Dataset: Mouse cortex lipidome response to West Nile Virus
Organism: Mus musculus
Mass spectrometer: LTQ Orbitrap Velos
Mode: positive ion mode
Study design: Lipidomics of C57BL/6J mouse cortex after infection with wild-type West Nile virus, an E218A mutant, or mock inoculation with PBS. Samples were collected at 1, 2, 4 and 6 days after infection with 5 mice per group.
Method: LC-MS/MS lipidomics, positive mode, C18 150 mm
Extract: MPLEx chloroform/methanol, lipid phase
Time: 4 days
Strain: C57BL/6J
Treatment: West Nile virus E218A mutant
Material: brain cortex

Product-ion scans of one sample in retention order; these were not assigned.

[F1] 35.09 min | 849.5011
291.1330|12 293.1928|16 311.2350|11 383.2920|13 385.2180|98 664.6093|16 695.5930|18 775.5077|30 806.6210|22 831.6031|100

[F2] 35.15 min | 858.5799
184.0483|22 208.0077|16 524.4086|18 651.5952|15 673.5880|98 678.4934|30 760.6489|15 771.5243|50 822.6206|20 840.6024|100

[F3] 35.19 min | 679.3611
347.0600|14 395.0957|14 619.3886|16 621.2775|15 634.8107|26 647.5221|17 657.6727|18 661.4902|100 662.4453|16 671.2096|19

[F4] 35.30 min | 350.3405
86.1176|100 182.1548|9 203.2432|10 226.2191|8 234.2131|8 247.2711|8 266.1332|16 290.1908|10 332.2701|33 333.3028|67

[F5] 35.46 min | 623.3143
147.1165|5 148.1198|2 244.9968|3 377.0899|2 378.0937|3 379.0959|2 433.1525|8 434.1565|20 435.1587|20 623.3152|100

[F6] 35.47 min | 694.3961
355.0183|31 388.1617|76 581.3624|28 638.3980|88 639.5771|50 640.3785|24 651.3243|40 675.9222|100 677.2397|37 685.8835|83

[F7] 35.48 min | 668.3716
223.0511|14 280.1175|12 434.1568|13 435.1585|14 454.1256|13 455.1278|11 510.1871|22 511.1902|36 622.3112|11 623.3152|100

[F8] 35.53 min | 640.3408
336.2542|5 358.3669|5 499.5009|4 542.3625|4 553.5273|4 564.4232|4 584.2952|17 610.3868|3 622.2251|6 623.4114|100

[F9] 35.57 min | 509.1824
222.9993|13 241.0425|1 279.0905|8 297.0564|2 397.0457|5 453.0993|100 453.7307|3

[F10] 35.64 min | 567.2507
215.1946|6 241.1429|5 335.6979|6 336.3006|4 337.1542|14 378.1682|11 379.0570|4 455.2074|5 510.3127|33 511.2556|100

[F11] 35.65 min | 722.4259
179.0210|41 239.1982|45 438.2105|44 461.5269|74 464.2191|60 542.5611|68 546.8899|100 623.5622|58 678.4724|69 706.7434|96

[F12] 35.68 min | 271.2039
159.1675|30 187.1566|2 201.0974|3 215.1165|100 215.8745|2 241.1938|2 243.2239|2
